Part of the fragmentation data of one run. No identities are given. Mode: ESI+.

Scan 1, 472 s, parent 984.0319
351.3640 19
352.3908 19
353.2979 21
353.4075 62
354.4163 37
359.4094 20
380.4438 26
528.6636 20
554.2473 31
569.7099 21
591.5562 18
596.4948 18
609.6141 17
635.5933 21
653.6154 100
654.6204 63
656.5843 20
673.5079 19

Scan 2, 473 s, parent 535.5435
116.1516 36
123.0813 39
184.1492 39
256.1954 37
279.2686 37
279.2986 37
289.3632 36
307.2770 37
309.3111 41
314.2985 37
395.6528 39
407.4630 42
473.5272 39
482.9642 48
484.0409 37
532.6388 37
533.5638 60
535.5402 100

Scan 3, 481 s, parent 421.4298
153.1171 100
171.1302 48
222.1879 27
236.2323 29
249.2115 27
253.2917 31
281.2046 27
333.3412 34
343.3346 49
353.2470 28
361.3856 43
363.3594 27
401.4798 28
402.4680 30
419.3415 27
419.4514 63
419.4823 46
421.4305 34

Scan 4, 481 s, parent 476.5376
123.1325 12
135.1722 19
143.1597 11
203.2556 11
209.1809 14
221.2411 16
305.3705 34
326.3750 12
343.3343 100
344.3395 22
345.3452 16
361.3597 28
362.3609 14
386.3680 14
451.3477 12
461.5149 20
474.5555 26
476.5339 31

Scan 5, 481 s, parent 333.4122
107.1320 28
109.1440 34
127.0524 38
145.1577 37
158.1712 30
165.1559 39
167.1031 28
168.1468 31
182.0430 31
224.2203 100
224.2607 50
226.1815 31
251.1926 34
257.2064 31
281.2012 36
317.2059 34
319.3223 34
331.3533 31

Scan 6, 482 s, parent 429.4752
101.0305 54
109.1481 76
123.1653 58
131.0592 71
135.1722 57
165.1661 58
214.2201 64
233.2224 53
243.2373 60
256.2655 51
293.2675 57
301.2220 56
331.3129 58
343.3354 100
347.3608 58
359.3712 65
373.4298 71
427.4874 56

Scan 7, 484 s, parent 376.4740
111.0487 33
125.0724 31
131.0576 62
139.1279 29
151.0950 31
165.1507 43
179.2234 31
186.1915 36
203.2613 32
213.2598 43
249.2908 33
267.2301 35
275.2219 43
317.2626 30
325.2325 36
327.3575 30
371.3777 100
374.4229 30

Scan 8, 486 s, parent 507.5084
168.1494 30
179.1435 44
197.1626 85
239.1947 26
253.2596 29
277.2399 29
285.2176 26
293.2879 28
371.3656 27
392.3695 39
429.4524 54
431.4474 39
445.4987 31
449.4811 30
490.5263 32
504.5328 34
505.5405 100
505.5921 47

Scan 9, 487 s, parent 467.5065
139.1655 42
141.0512 100
149.0735 34
164.1550 46
173.1565 32
193.1352 31
195.2067 32
211.1518 39
263.2784 32
301.3223 34
303.3575 35
343.3346 35
344.3408 38
345.3160 41
365.3462 41
371.3902 34
387.3938 34
465.4452 42

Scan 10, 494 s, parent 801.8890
166.1576 31
184.1457 30
261.2733 32
295.2718 32
305.3088 32
324.1673 36
361.3853 30
377.0887 33
383.2093 32
403.4471 41
404.4600 45
418.4600 30
421.4351 100
422.4258 61
423.4509 35
425.1202 30
427.3393 29
512.3787 33

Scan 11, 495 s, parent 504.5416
135.1329 36
149.1951 37
163.0412 60
174.1646 38
195.1761 37
197.1619 77
219.0869 59
221.2069 37
236.2262 55
277.3062 37
303.2915 56
306.9875 45
332.3224 37
349.3372 40
390.3597 46
442.4692 55
482.9861 42
504.5460 100

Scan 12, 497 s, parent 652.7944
48.0142 6
125.1124 6
131.1025 6
194.9926 5
224.1922 6
249.1777 5
288.2713 6
306.3052 6
328.6950 6
335.2264 6
335.3591 100
336.3650 32
337.3626 9
346.3599 6
376.4284 5
461.5197 7
633.4724 6
649.7300 10

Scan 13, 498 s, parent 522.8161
109.1460 11
111.0529 12
123.0880 11
123.1299 11
159.0335 10
196.1841 11
225.2007 12
273.2475 11
293.3322 12
306.7295 10
317.3832 12
338.0861 10
380.0479 10
393.1229 13
413.3989 12
432.5268 13
449.4289 12
522.8161 100

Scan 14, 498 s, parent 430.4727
135.0357 90
145.0186 66
162.1765 85
169.1263 97
173.1416 85
173.2097 80
217.1932 98
219.1954 85
256.2082 72
267.2366 70
279.2786 84
337.3508 69
339.4196 69
345.3974 75
355.4097 82
415.6967 75
428.5252 88
430.4717 100

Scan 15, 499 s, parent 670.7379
95.1214 69
124.1303 64
193.1984 71
227.0235 82
273.2935 72
277.2632 64
302.8306 70
326.3247 65
333.4103 61
340.0837 70
348.3521 65
357.3478 88
396.3935 64
458.7827 74
548.9041 64
602.6310 81
653.6803 70
667.7049 100

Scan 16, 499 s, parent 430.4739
129.0639 73
142.1446 68
145.1097 75
163.1412 82
167.1417 89
177.1906 71
186.1263 84
209.1809 95
217.1844 100
238.9568 82
281.2480 68
299.3526 77
309.3461 68
318.3005 66
349.0285 75
373.4204 89
389.3473 71
428.5194 91

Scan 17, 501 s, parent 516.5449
123.1284 22
174.2053 25
194.1291 23
202.2068 32
211.2044 27
213.1581 24
220.2251 27
248.2303 100
261.2605 27
266.2484 67
289.3423 24
322.3672 25
344.3218 43
345.3661 29
404.3759 50
457.7856 26
489.5173 24
516.5431 81

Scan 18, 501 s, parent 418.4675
107.0909 57
131.0547 60
155.0725 59
175.1432 59
206.1976 57
223.2216 59
249.2814 60
251.2273 56
270.2550 90
281.2747 63
307.2701 54
307.3503 64
332.3281 66
364.3694 64
375.4636 57
380.3778 59
416.4341 64
418.4658 100

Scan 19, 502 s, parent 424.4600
108.0653 61
109.1440 60
113.1075 69
121.1151 61
121.1479 68
123.0902 74
133.1572 62
141.1638 60
167.1829 65
170.1843 76
177.1456 67
189.1701 100
205.1699 79
264.3129 61
301.3188 65
313.3311 68
319.3899 68
421.4796 61

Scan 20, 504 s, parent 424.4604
113.0418 49
121.1484 56
123.1327 47
125.1471 43
179.2157 44
209.1723 52
209.2097 47
220.8282 60
230.2106 54
237.2154 43
255.1324 67
295.2650 47
295.3114 100
302.3459 45
306.1824 44
313.3362 82
400.6731 53
422.4281 49

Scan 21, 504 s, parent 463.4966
95.1253 30
141.0527 100
179.1807 31
193.1624 30
207.0789 32
235.2299 33
242.2883 40
279.3119 35
295.3075 36
352.3236 33
414.4153 35
432.5189 35
443.4550 41
443.5377 37
444.5358 35
461.5062 31
461.5468 89
463.5025 70

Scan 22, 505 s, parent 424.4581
109.1475 41
111.0823 33
141.1449 36
155.0922 42
161.1617 34
179.1776 34
204.2102 35
210.1839 34
243.2280 36
294.0588 33
295.3212 84
296.3214 37
313.3335 100
326.0911 39
331.3577 95
337.3143 33
346.3562 37
407.3385 36

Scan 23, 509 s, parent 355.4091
49.0040 39
109.1460 49
111.0214 53
119.1385 42
121.1501 41
160.1046 45
175.1432 48
196.1645 46
215.1818 44
235.1841 42
273.2310 45
279.2520 45
280.2175 43
284.2637 40
289.3030 56
292.2696 46
295.3173 100
297.3447 42

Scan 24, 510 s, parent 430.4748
110.1152 27
135.0380 29
146.1859 24
149.1927 25
169.1161 28
175.1442 27
191.1455 25
273.1455 28
281.2780 25
305.3401 25
313.3395 26
318.3008 64
345.4184 28
359.4090 24
370.4395 31
375.3977 24
427.4710 26
430.4760 100

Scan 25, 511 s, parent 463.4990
111.0907 36
123.1631 38
141.0506 32
161.1566 31
183.1781 35
225.1798 39
235.2269 34
250.2377 31
254.2366 32
255.2406 36
313.3324 31
319.2975 34
329.3124 33
337.3874 31
417.3461 36
461.5139 44
461.5518 74
463.4953 100

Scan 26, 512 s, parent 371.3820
95.1214 15
107.1279 15
111.0235 15
141.0834 15
147.1815 14
164.0781 13
173.1757 13
178.0661 16
211.1518 16
222.2443 13
235.2269 12
254.2874 12
264.2870 14
267.2692 15
285.1335 15
291.2496 13
353.4191 18
371.3809 100

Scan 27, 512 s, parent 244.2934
105.1173 57
107.1300 33
108.1336 36
111.1242 51
121.1498 43
127.0323 32
133.1503 34
135.1074 100
143.1478 43
148.1466 40
161.0707 31
161.1339 34
172.1112 33
172.1896 53
181.1257 49
182.1612 32
223.2097 35
237.1418 36

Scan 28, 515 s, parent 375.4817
95.1311 38
99.0253 100
134.1582 47
140.0757 33
155.0748 49
157.1639 35
210.1522 41
210.1811 35
229.0704 35
259.2791 32
263.2751 32
267.2952 35
284.2738 36
314.3409 34
316.3238 32
330.3752 34
353.2059 34
360.4059 32

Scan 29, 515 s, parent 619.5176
178.1697 18
237.2123 20
263.3171 19
306.7923 18
333.3036 17
339.3619 16
380.3391 20
383.3924 20
397.3293 20
400.3585 16
423.3995 29
423.4638 17
464.5178 24
515.4591 18
529.5565 28
587.4774 17
616.7303 23
619.5162 100

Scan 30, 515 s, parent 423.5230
107.1382 94
121.1457 92
123.0968 92
125.0746 98
125.1481 90
137.1511 96
139.1326 85
149.1951 88
173.0892 96
215.1709 92
221.0323 85
222.8085 88
223.0016 96
235.2330 96
239.2492 88
261.2862 85
360.3115 100
403.4310 85

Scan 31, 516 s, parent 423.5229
95.1248 55
124.9900 63
143.1478 59
147.1888 55
149.0590 54
155.1641 55
165.1584 100
167.1803 70
196.1841 83
198.1685 68
209.1665 52
213.2685 52
253.1935 56
272.7903 56
283.2679 52
305.2950 61
387.4212 59
421.4346 59

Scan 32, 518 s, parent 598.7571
107.1238 8
119.1385 10
137.1161 8
144.1614 8
177.1694 17
191.1813 10
195.0844 8
227.0385 8
283.3091 31
284.3140 15
287.2044 8
288.2747 8
310.0327 8
315.3643 8
342.4153 11
489.5173 8
576.8539 9
598.7567 100

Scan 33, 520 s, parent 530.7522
153.0834 33
177.0608 38
183.1781 35
218.1270 34
227.1284 33
245.2594 34
251.2368 35
298.2206 34
315.3616 39
317.3761 40
321.3780 38
327.1847 40
392.4247 44
403.4910 35
459.4267 34
489.5657 34
513.6164 38
530.7549 100

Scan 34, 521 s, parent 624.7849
95.1253 13
207.2250 7
211.1861 7
231.1932 7
252.2601 7
274.2618 7
275.2798 9
284.3145 7
367.3276 7
371.4017 9
423.4199 9
426.3976 7
511.4560 7
557.6029 7
621.6630 11
622.6559 9
622.6714 9
624.7866 100

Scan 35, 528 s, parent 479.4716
113.1096 33
141.0503 25
197.1052 26
247.2428 27
280.2941 34
323.3257 24
326.2960 25
345.2754 26
366.8975 26
390.4791 26
423.4106 34
431.4723 26
464.5007 27
476.5076 36
477.4248 33
477.4757 43
477.5475 49
479.4719 100

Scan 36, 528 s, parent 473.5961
127.1624 35
140.1252 36
161.2072 43
176.1192 38
191.1923 91
207.2307 39
257.1426 40
287.2482 50
299.2321 36
305.2211 100
307.2415 63
335.2410 39
361.3078 79
387.2332 38
402.4054 34
431.4929 36
471.5453 47
471.5515 56

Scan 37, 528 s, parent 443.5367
109.1190 46
120.1335 33
153.1893 36
161.2021 41
175.1853 38
209.1982 37
258.3025 32
274.3047 44
293.2576 37
323.3686 37
329.3124 33
381.2557 37
401.4107 63
413.4272 37
426.9362 35
429.4363 37
441.5367 100
443.5371 94

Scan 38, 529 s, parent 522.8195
109.1440 6
137.1208 5
155.1715 5
163.1921 7
167.2138 5
193.1680 5
209.1924 5
225.1678 5
265.2846 5
275.2913 5
295.3094 5
298.0179 7
394.3592 5
448.5190 5
479.4766 6
520.5350 7
520.9756 6
522.8187 100

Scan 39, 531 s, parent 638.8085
133.1526 31
147.1864 35
263.3171 37
271.2244 43
297.3315 56
301.0881 33
301.2428 31
305.2986 37
326.2996 37
382.3409 31
385.3397 30
403.3511 34
481.4476 43
575.5970 34
576.6232 31
635.6558 55
636.6609 38
638.8047 100

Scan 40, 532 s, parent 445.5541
95.1214 74
109.1103 82
161.1970 77
165.1968 69
175.2275 67
237.1786 74
261.2122 67
265.2263 71
291.3243 75
340.1571 74
340.3113 66
386.3680 69
387.1431 66
388.3385 67
389.4258 66
389.4612 67
402.1128 92
443.5359 100

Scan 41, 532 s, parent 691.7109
179.1834 59
185.1960 50
195.1844 100
206.2462 53
227.0443 81
239.2215 62
248.2610 50
259.2086 55
307.2841 58
346.0747 69
360.2699 55
374.2997 53
381.4695 51
393.3914 59
435.4921 52
476.5380 56
526.5377 60
691.7159 70

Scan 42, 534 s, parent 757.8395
99.1229 65
108.1274 54
157.1689 48
212.8821 45
244.7671 79
302.8445 48
316.8409 49
317.3088 66
319.3295 50
325.3331 49
335.8317 65
337.0146 50
343.3732 49
360.4097 47
363.1015 54
363.3746 45
586.6093 48
757.8500 100

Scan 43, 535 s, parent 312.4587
91.0883 60
99.0179 95
99.1308 65
107.1300 75
113.0376 73
121.1513 65
128.1675 80
149.1927 73
159.0184 64
183.1437 89
187.1951 69
189.1528 100
201.1583 73
205.2441 76
208.0941 55
213.1900 89
225.2335 73
235.2517 67

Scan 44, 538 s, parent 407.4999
121.1501 57
133.1157 52
134.8853 53
157.1588 48
170.1790 100
173.1654 75
174.1750 46
184.9982 49
189.1697 48
199.1925 86
204.2272 47
241.2581 56
284.3007 88
285.3082 51
285.3586 51
322.3598 54
405.4278 71
407.4976 49

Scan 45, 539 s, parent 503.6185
60.0178 35
93.1054 34
156.1548 40
179.1726 32
193.1651 32
250.2816 33
294.6836 38
327.3069 33
347.3903 38
347.4305 33
427.4419 37
453.4220 37
471.4717 45
485.5427 36
488.5399 33
494.1211 35
501.5328 52
501.6076 100

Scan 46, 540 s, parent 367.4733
93.1055 43
109.1460 37
110.1110 44
121.1523 100
125.1592 53
171.1881 37
181.2221 77
187.2305 48
195.1789 38
209.2241 39
237.2276 45
251.2368 35
255.1865 46
261.2605 46
269.1824 43
305.3054 66
325.3474 41
328.3162 36

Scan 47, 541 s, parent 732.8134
103.1199 25
117.1395 25
199.2179 28
237.2399 24
294.2637 25
309.3706 25
311.2149 24
329.3124 26
335.3591 25
357.3328 26
363.0749 25
374.8908 24
414.0831 27
459.5402 30
533.2181 27
730.1248 30
730.7528 50
732.8159 100

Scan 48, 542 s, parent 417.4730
109.1208 63
125.1433 67
137.1227 100
174.1615 73
179.0763 66
203.1472 63
208.2027 66
219.2243 64
235.1896 63
261.2533 60
263.2793 61
297.2684 64
363.3964 78
371.4122 66
385.4391 98
401.4773 88
415.3588 64
417.4683 88

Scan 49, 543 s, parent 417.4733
148.1462 53
162.0570 49
163.1407 60
172.1891 70
179.1429 58
179.2149 57
189.0811 51
207.1614 53
248.2698 48
261.2662 55
278.2875 70
291.3541 55
293.2573 48
293.2797 66
331.3699 57
385.4271 81
415.4481 52
415.4803 100

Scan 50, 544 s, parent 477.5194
123.1402 14
132.0926 12
137.1478 12
153.1150 29
154.1199 16
171.1347 10
172.1388 11
193.1362 15
194.1833 12
219.2500 11
312.2847 13
365.3416 44
366.3459 11
417.4626 13
418.4745 10
475.4924 13
475.5544 21
477.5144 100

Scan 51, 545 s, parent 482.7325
107.9715 8
123.0989 7
123.1645 8
135.1181 8
143.0945 6
171.1687 6
172.1906 7
181.1529 7
235.2283 8
263.2701 6
279.2734 8
345.3877 6
385.3410 7
385.4396 8
412.4779 7
464.7254 26
480.5363 9
482.7278 100

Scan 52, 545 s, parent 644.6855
113.1194 21
134.1250 19
189.2391 17
205.1743 26
248.3064 16
283.2296 20
301.2623 22
320.2754 19
342.3684 16
355.2714 17
444.7174 16
517.7084 24
529.6400 16
531.7492 24
534.5301 28
584.6305 18
641.7224 20
644.6790 100

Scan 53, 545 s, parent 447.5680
116.1284 31
139.1364 26
159.0274 28
193.1999 29
212.1581 28
217.1770 26
219.2176 28
254.3016 36
291.3394 47
329.3065 28
333.3754 28
359.3747 30
364.1162 38
389.3918 40
393.3453 28
445.4438 38
445.5469 100
445.7212 29

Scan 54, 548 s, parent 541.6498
109.1473 15
131.1252 9
159.1388 9
179.1379 10
194.8201 13
197.1581 19
225.2691 10
253.2471 9
261.3278 9
333.3373 10
359.3483 10
363.3970 9
477.5149 24
511.0684 11
538.8169 57
538.8860 10
539.8205 20
541.6498 100

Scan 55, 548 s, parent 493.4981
111.0884 49
116.1055 40
117.1265 39
122.1137 39
135.1698 43
181.1844 39
193.1608 83
273.2242 40
321.2761 43
323.3361 46
389.4058 49
431.4883 41
433.4318 45
475.5647 43
491.4659 45
491.4989 100
491.5120 52
491.5287 97

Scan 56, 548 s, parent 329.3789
101.1044 100
109.1459 66
121.1500 78
127.1174 71
243.2650 28
257.2189 64
259.2597 57
272.1428 62
287.2412 50
327.3608 53

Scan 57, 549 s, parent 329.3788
94.1030 88
95.1253 71
109.1086 79
109.1419 73
118.1391 65
131.0182 71
138.1249 100
139.0598 81
155.0352 75
156.1475 62
169.0851 98
215.2001 98
231.2053 100
245.0755 73
271.1589 60
273.2837 77
313.3377 75
327.3503 65

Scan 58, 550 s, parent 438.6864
109.1481 3
137.1115 2
159.0335 3
167.1108 2
193.2012 3
209.1715 2
215.2176 3
227.1794 2
251.2337 3
253.1841 2
263.2687 3
265.2490 2
307.2980 3
307.3678 3
436.4314 3
436.4605 3
436.5104 2
438.6878 100

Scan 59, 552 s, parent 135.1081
104.0648 33
107.0999 36
120.1277 60
121.1393 100
122.1418 32

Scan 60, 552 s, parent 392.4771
109.1447 11
112.1302 9
122.1037 15
123.1660 7
149.0828 100
150.0601 9
150.0858 31
153.1224 17
227.0507 7
235.2271 7
243.1537 10
251.2275 7
252.2886 9
271.1097 9
289.2487 7
303.3468 7
305.3330 8
389.4054 8

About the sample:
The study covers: Acropora, Porites
Mass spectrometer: maXis
Sample: method: maXis qTOF positive mode; extract: 70% methanol; transect sample: B; setting: Vostok island; material: coral or algae tissue disc
Study: Southern Line Islands Coral Interactions metabolome
